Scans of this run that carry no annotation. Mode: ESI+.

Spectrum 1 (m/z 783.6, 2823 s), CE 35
strong (>30%): 502.2 503.2 521.3
medium (5-30%): 500.4 520.4 604.2 652.4 723.2 739.4 765.7

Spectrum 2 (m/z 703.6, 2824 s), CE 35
strong (>30%): 578.6 685.4
medium (5-30%): 560.5
weak (<5%): 364.6 477.4 502.5 520.5 562.6 605.4 626.2

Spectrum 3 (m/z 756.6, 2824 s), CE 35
strong (>30%): 478.4 496.4 500.4
medium (5-30%): 257.1 313.3 518.1 571.1 573.4 613.9 738.7

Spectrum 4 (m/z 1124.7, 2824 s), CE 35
strong (>30%): 1065.5 1066.5
medium (5-30%): 994.5 995.5 1038.6 1067.6 1105.5 1106.6
weak (<5%): 863.5 1037.7

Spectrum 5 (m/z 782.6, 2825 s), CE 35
strong (>30%): 502.4 520.5 641.4 722.5 723.3
medium (5-30%): 241.1 500.4 599.3 600.0 672.2

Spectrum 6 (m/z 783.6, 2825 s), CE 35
strong (>30%): 502.4 503.3 521.0 642.5 723.4
medium (5-30%): 500.6 501.5 599.4 603.7 707.8

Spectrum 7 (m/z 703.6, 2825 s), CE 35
strong (>30%): 578.4 685.4
medium (5-30%): 560.5 626.4
weak (<5%): 364.1 365.3 390.4 562.3 605.3 643.3

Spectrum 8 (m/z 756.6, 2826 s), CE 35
strong (>30%): 478.2 496.3 500.3 615.8
medium (5-30%): 283.5 399.2 502.6 573.7 679.1 687.4

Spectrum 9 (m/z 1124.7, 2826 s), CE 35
strong (>30%): 1065.6 1066.5
medium (5-30%): 994.5 995.5 1038.6 1067.5 1105.6 1106.6
weak (<5%): 1037.5 1096.6

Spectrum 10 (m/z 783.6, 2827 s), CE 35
strong (>30%): 502.3 520.4
medium (5-30%): 356.5 500.5 503.0 503.6 642.2 652.5 685.1 739.4

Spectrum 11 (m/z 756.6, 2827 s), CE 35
strong (>30%): 478.4 496.2 500.3 615.3
medium (5-30%): 419.2 476.5 502.5 573.6 697.3 738.6

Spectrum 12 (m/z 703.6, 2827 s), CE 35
strong (>30%): 578.5 685.4
medium (5-30%): 684.7
weak (<5%): 364.2 365.5 411.5 520.8 560.5 562.6 564.4

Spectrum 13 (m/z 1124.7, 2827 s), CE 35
strong (>30%): 1065.5 1066.5
medium (5-30%): 994.6 995.5 1038.6 1067.6 1105.6 1106.6
weak (<5%): 1037.6 1096.7

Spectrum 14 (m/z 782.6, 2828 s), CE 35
strong (>30%): 502.4 641.5
medium (5-30%): 332.5 500.3 520.2 597.6 599.4 621.9 698.3 723.5

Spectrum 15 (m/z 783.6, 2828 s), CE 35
strong (>30%): 502.4 503.3 504.6 520.4 521.5
medium (5-30%): 262.1 505.5 598.1 600.1 600.7

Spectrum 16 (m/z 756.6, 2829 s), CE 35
strong (>30%): 478.4 481.2 496.2 500.3 615.2
medium (5-30%): 372.0 419.2 521.2 737.3 738.2

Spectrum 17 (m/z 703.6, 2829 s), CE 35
strong (>30%): 685.4
medium (5-30%): 578.5 626.5
weak (<5%): 391.4 520.4 553.3 560.4 564.8 625.9 672.7

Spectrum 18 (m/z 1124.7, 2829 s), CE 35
strong (>30%): 1065.5 1066.5
medium (5-30%): 995.6 1038.6 1067.6 1105.6 1106.5
weak (<5%): 864.4 994.5 1096.6

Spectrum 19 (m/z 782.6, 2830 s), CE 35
strong (>30%): 502.3 520.3 522.4
medium (5-30%): 443.2 500.3 504.4 518.5 683.4 722.5 723.5

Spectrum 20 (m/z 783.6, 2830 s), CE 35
strong (>30%): 502.8
medium (5-30%): 500.3 501.5 503.7 520.5 521.5 600.3 612.0 641.9 671.2

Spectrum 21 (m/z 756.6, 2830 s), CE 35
strong (>30%): 416.7 478.3 496.4 500.4 615.2 701.3
medium (5-30%): 331.1 573.1 573.7 738.5

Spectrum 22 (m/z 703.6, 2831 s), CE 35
strong (>30%): 578.6 685.2
medium (5-30%): 626.2
weak (<5%): 364.2 502.4 520.6 525.2 572.1 618.5 653.3

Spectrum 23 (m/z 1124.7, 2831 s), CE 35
strong (>30%): 1066.5
medium (5-30%): 995.6 1038.5 1065.5 1067.6 1106.5
weak (<5%): 864.5 994.7 1096.5 1105.5

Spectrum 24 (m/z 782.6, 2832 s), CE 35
strong (>30%): 500.4 502.2 520.4 641.4 722.6 723.7
medium (5-30%): 504.3 599.2 600.0 627.6

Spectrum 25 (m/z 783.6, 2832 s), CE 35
strong (>30%): 502.3 520.3 765.3
medium (5-30%): 294.4 443.5 504.2 521.5 708.9 723.4 724.5

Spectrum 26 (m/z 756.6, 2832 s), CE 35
strong (>30%): 478.4 496.4 500.3
medium (5-30%): 400.3 518.2 520.4 530.1 603.2 641.5 697.8

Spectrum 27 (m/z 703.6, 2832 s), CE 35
strong (>30%): 578.5 685.4
medium (5-30%): 644.7
weak (<5%): 365.1 373.1 391.4 502.4 626.2 652.9 659.4

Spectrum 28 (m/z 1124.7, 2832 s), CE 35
strong (>30%): 1065.5 1066.5
medium (5-30%): 994.5 995.5 1038.5 1105.6 1106.5
weak (<5%): 863.4 1037.5 1067.6

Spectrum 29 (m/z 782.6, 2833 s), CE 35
strong (>30%): 502.3 641.5 694.6
medium (5-30%): 261.8 319.7 520.4 598.7 599.7 722.4 758.4

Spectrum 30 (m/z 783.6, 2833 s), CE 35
strong (>30%): 502.4 520.3
medium (5-30%): 500.3 516.9 521.4 599.6 641.5 723.4
weak (<5%): 441.5 564.2

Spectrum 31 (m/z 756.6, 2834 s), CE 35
strong (>30%): 478.5 496.2 496.8 500.3 615.2
medium (5-30%): 473.4 580.9 587.6 640.2 739.1

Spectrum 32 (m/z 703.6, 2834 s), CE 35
strong (>30%): 578.5 685.3
medium (5-30%): 560.5 626.3
weak (<5%): 267.6 337.5 387.5 520.2 576.3 617.4

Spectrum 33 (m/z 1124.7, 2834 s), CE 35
strong (>30%): 1065.6 1066.6
medium (5-30%): 995.5 1038.6 1067.6 1105.8 1106.7
weak (<5%): 864.5 994.5 1096.6

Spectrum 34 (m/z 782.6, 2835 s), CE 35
strong (>30%): 502.3 641.4
medium (5-30%): 291.3 359.3 520.5 599.7 651.4 707.8 722.6 723.3

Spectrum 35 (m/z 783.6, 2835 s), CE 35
strong (>30%): 502.4 520.2
medium (5-30%): 501.1 503.4 518.9 522.6 599.6 641.3 642.4 685.3

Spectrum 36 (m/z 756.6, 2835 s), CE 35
strong (>30%): 496.2 500.4
medium (5-30%): 313.1 401.5 478.5 615.0 622.8 648.3 729.5 738.6

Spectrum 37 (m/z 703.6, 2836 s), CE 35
strong (>30%): 578.4 685.4
medium (5-30%): 560.5
weak (<5%): 364.3 520.5 562.7 564.3 601.6 626.5 688.0

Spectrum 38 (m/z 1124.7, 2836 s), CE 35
strong (>30%): 1065.7 1066.6
medium (5-30%): 995.5 1038.5 1067.7 1105.7 1106.6
weak (<5%): 864.4 994.6 1096.5

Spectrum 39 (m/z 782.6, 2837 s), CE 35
strong (>30%): 502.3 520.5 641.5 707.8 723.3
medium (5-30%): 224.9 287.4 504.2 583.4 722.1

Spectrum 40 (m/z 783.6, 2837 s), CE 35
strong (>30%): 502.4 520.3 641.5
medium (5-30%): 462.3 500.3 503.4 504.5 521.4 599.4 697.6

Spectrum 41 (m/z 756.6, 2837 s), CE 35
strong (>30%): 478.3 496.3 500.3
medium (5-30%): 249.3 518.2 615.9 657.6
weak (<5%): 235.1 359.3 696.5

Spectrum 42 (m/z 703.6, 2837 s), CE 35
strong (>30%): 578.5 685.3
medium (5-30%): 364.4
weak (<5%): 354.2 503.4 520.2 546.5 560.5 564.4 628.1

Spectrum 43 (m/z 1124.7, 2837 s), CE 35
strong (>30%): 1065.5 1066.5
medium (5-30%): 995.5 1038.5 1067.5 1105.6 1106.6
weak (<5%): 864.5 994.7 1096.5

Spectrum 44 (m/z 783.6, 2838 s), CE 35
strong (>30%): 502.4 503.4 520.3
medium (5-30%): 355.8 504.2 599.6 685.6 709.0 723.7 768.0

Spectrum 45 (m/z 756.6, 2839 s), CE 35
strong (>30%): 478.3 496.4 500.3
medium (5-30%): 415.0 518.3 573.1 576.6 603.6 615.7 685.2

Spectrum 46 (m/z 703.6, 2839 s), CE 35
strong (>30%): 578.5 685.4
medium (5-30%): 560.4 626.2
weak (<5%): 364.3 445.2 502.6 544.5 562.7 564.9

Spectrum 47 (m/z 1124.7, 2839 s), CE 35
strong (>30%): 1065.5 1066.6
medium (5-30%): 994.5 995.5 1038.5 1067.7 1105.5 1106.6
weak (<5%): 864.4 1037.6

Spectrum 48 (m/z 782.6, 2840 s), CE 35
strong (>30%): 355.2 502.3 520.2 599.4 641.6 651.9
medium (5-30%): 319.4 500.5 651.2 684.5

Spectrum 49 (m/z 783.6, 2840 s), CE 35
strong (>30%): 500.8 502.3 503.4 520.5
medium (5-30%): 319.6 521.4 528.3 599.3 600.3 766.7

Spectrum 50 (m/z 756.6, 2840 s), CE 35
strong (>30%): 478.3 496.3 500.4
medium (5-30%): 457.9 504.4 518.4 548.7 573.5 614.5 738.5

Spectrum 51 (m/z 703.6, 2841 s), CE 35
strong (>30%): 578.6 685.4
medium (5-30%): 560.6
weak (<5%): 364.2 492.5 548.6 563.9 567.8 578.0 644.5

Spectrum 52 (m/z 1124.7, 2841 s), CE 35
strong (>30%): 1066.6
medium (5-30%): 995.6 1065.7 1067.6 1106.6
weak (<5%): 864.5 949.4 1038.6 1096.8 1105.7

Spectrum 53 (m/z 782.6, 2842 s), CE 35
strong (>30%): 355.3 502.4 641.5
medium (5-30%): 262.2 377.0 499.9 504.4 520.3 599.5 723.3

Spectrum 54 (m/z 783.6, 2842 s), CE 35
strong (>30%): 502.5 503.5 520.5 599.3 642.4
medium (5-30%): 319.3 518.2 521.3 641.4 723.6

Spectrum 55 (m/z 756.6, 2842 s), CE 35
strong (>30%): 496.7 500.4
medium (5-30%): 478.7 513.6 517.8 518.5 615.7 658.5 737.6

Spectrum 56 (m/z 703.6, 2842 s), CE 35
strong (>30%): 578.6 685.4
weak (<5%): 195.1 364.5 560.8 562.1 593.1 615.2 626.3 667.3

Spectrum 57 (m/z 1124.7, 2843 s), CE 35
strong (>30%): 1065.5 1066.6
medium (5-30%): 994.6 995.6 1038.6 1067.6 1105.6 1106.6
weak (<5%): 864.4 1037.6

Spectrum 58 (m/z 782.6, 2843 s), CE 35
strong (>30%): 502.2 520.4 522.3 599.5 641.3 722.4 723.4
medium (5-30%): 262.2 502.8 697.7

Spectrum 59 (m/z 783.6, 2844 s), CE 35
strong (>30%): 502.4 503.4
medium (5-30%): 388.1 501.4 505.5 520.1 523.5 642.5 699.7 723.4

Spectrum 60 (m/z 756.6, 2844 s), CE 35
strong (>30%): 478.4 500.3
medium (5-30%): 311.3 318.4 433.6 468.1 496.2 614.4 615.2 663.4

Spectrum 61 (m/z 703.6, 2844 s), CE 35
strong (>30%): 578.6 685.3
medium (5-30%): 392.3 583.0 662.8
weak (<5%): 343.3 364.4 508.5 630.7 686.0

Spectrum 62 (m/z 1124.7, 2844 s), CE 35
strong (>30%): 1066.6
medium (5-30%): 995.6 1038.6 1065.7 1067.5 1105.7 1106.6
weak (<5%): 864.4 994.7 1096.6

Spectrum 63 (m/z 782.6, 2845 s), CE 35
strong (>30%): 502.5 520.4 641.4
medium (5-30%): 522.0 534.5 707.9 708.9 722.3 737.9 764.1

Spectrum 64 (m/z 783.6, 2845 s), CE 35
strong (>30%): 502.4 520.3
medium (5-30%): 297.5 503.3 504.5 521.4 577.3 585.0 641.6 723.5

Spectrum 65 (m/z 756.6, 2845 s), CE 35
strong (>30%): 478.5 496.2 500.3
medium (5-30%): 573.4 615.2 692.3
weak (<5%): 359.5 425.4 615.9 703.4

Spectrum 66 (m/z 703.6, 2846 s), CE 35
strong (>30%): 578.5 685.3
medium (5-30%): 626.3
weak (<5%): 373.7 491.5 560.4 562.6 564.4 629.9 685.9

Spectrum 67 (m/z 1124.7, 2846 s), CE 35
strong (>30%): 1065.6 1066.6
medium (5-30%): 994.6 995.6 1038.6 1105.5 1106.6
weak (<5%): 864.4 1037.6 1067.6

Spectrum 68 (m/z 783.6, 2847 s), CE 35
strong (>30%): 502.3 503.3 520.3 521.2 642.4
medium (5-30%): 495.4 513.6 522.6 577.8 723.5

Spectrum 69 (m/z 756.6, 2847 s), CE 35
strong (>30%): 441.5 478.5 496.5 500.4 573.6 615.1 696.8 710.1
medium (5-30%): 635.4 664.5

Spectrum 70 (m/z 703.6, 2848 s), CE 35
strong (>30%): 685.4
medium (5-30%): 560.6 562.8 578.4
weak (<5%): 422.2 506.2 564.0 616.1 626.2 688.1

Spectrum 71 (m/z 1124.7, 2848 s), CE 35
strong (>30%): 1065.6 1066.6
medium (5-30%): 994.5 995.5 1038.6 1105.5 1106.5
weak (<5%): 863.5 1037.6 1067.6

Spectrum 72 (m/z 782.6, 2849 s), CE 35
strong (>30%): 502.2 504.6 520.3 641.4
medium (5-30%): 500.0 518.4 522.1 599.6 627.5 764.5

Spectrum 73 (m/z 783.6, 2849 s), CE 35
strong (>30%): 502.2 503.4 520.4
medium (5-30%): 521.3 522.4 599.6 600.3 724.4 751.2 766.4

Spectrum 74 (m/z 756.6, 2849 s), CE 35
strong (>30%): 478.4 496.4 500.4 573.4
medium (5-30%): 281.3 328.1 518.1 615.6 658.5 668.9

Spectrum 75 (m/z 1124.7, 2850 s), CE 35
strong (>30%): 1065.6 1066.6
medium (5-30%): 995.6 1038.6 1105.6 1106.6
weak (<5%): 864.5 994.6 1067.7 1096.6

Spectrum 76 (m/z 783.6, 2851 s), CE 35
strong (>30%): 502.4 503.2 520.3
medium (5-30%): 500.4 504.6 521.2 522.3 599.6 638.0 723.4

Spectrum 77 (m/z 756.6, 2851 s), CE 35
strong (>30%): 496.4 500.3
medium (5-30%): 313.5 420.3 438.2 478.2 518.3 615.4 634.1 672.9

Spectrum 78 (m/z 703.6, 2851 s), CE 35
strong (>30%): 685.4
medium (5-30%): 357.1 578.5 626.5
weak (<5%): 252.8 339.0 364.2 434.0 492.3 560.3

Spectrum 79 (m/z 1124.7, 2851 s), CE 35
strong (>30%): 1065.5 1066.6
medium (5-30%): 994.6 995.5 1038.6 1067.6 1105.5 1106.6
weak (<5%): 1037.6 1096.6

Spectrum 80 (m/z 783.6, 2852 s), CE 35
strong (>30%): 502.4 503.4 520.2 723.3
medium (5-30%): 500.6 501.6 504.7 522.0 599.3 672.4

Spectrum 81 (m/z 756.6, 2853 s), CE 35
strong (>30%): 478.3 496.6 500.1
medium (5-30%): 474.6 518.5 573.3 614.6 615.6 729.4

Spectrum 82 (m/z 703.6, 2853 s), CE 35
strong (>30%): 578.6 685.5
medium (5-30%): 560.3 564.3
weak (<5%): 338.5 490.9 502.6 625.9 626.6 634.5

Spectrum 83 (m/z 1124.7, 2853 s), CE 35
strong (>30%): 1065.6 1066.5
medium (5-30%): 994.5 995.6 1038.6 1105.6 1106.6
weak (<5%): 863.5 1037.5 1067.5

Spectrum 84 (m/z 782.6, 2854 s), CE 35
strong (>30%): 502.4 520.2 641.6 723.4
medium (5-30%): 355.2 500.3 599.5 641.0

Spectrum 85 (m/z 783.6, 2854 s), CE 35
strong (>30%): 502.4 520.4
medium (5-30%): 444.3 500.5 503.2 599.6 625.5 628.5 724.4 739.5

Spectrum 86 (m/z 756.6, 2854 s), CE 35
strong (>30%): 474.3 476.2 496.3 500.3 615.6
medium (5-30%): 419.4 478.3 573.8 697.1 738.4

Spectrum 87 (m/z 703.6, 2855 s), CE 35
strong (>30%): 578.5 685.4
weak (<5%): 339.5 422.7 491.0 515.4 560.5 604.5 626.0 626.7

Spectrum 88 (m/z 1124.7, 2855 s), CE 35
strong (>30%): 1065.6 1066.6
medium (5-30%): 994.5 995.6 1037.6 1038.6 1067.7 1105.6 1106.6
weak (<5%): 863.5

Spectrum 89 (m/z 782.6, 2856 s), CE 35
strong (>30%): 502.3 520.3 558.5 641.4 722.4
medium (5-30%): 499.9 504.4 518.3 652.0 723.7

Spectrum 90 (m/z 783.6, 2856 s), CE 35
strong (>30%): 478.4 502.4 503.4 520.5 641.5
medium (5-30%): 355.3 522.4 558.5 627.8 685.4

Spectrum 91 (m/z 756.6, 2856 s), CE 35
strong (>30%): 478.2 496.3 500.4
medium (5-30%): 441.4 458.7 518.2 573.3 587.4 615.5 697.4

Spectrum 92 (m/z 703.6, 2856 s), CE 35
strong (>30%): 685.4
medium (5-30%): 491.2 578.6 626.1
weak (<5%): 221.3 273.2 317.2 453.5 503.4 517.4

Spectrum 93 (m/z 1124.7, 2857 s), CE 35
strong (>30%): 1065.6 1066.5
medium (5-30%): 994.6 995.6 1038.5 1067.6 1105.6 1106.6
weak (<5%): 1037.5 1096.6

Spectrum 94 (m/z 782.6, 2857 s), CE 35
strong (>30%): 502.3 520.4
medium (5-30%): 262.1 500.4 504.5 599.6 641.5 722.4 723.0 755.3

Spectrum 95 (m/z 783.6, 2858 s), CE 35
strong (>30%): 502.4 503.4 642.4
medium (5-30%): 269.5 321.1 355.5 488.7 520.6 600.6 724.5

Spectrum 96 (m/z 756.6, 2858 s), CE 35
strong (>30%): 478.5 496.3 500.3
medium (5-30%): 318.1 380.2 477.9 498.3 594.4 615.3 738.5

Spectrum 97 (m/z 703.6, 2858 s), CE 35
strong (>30%): 578.5 685.4
medium (5-30%): 626.3
weak (<5%): 296.6 420.1 502.7 531.1 560.6 562.5 684.2

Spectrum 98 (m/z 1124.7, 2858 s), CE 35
strong (>30%): 1065.7 1066.6
medium (5-30%): 995.6 1038.6 1067.5 1105.6 1106.6
weak (<5%): 864.4 994.5 1096.6

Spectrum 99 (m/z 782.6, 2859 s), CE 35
strong (>30%): 502.4 520.3 641.4
medium (5-30%): 504.1 598.3 599.5 722.6 723.7 764.9

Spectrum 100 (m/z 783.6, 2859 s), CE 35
strong (>30%): 502.4 503.4
medium (5-30%): 500.6 520.0 522.4 523.3 575.4 600.5 641.4 723.1

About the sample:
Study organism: Spinacia oleracea
Mass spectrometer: LTQ-FT (Thermo Fisher Scientific)
Run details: organism: Spinacia oleracea; tissue: leaf; treatment: normal film; cultivar: Wasesaradaakari
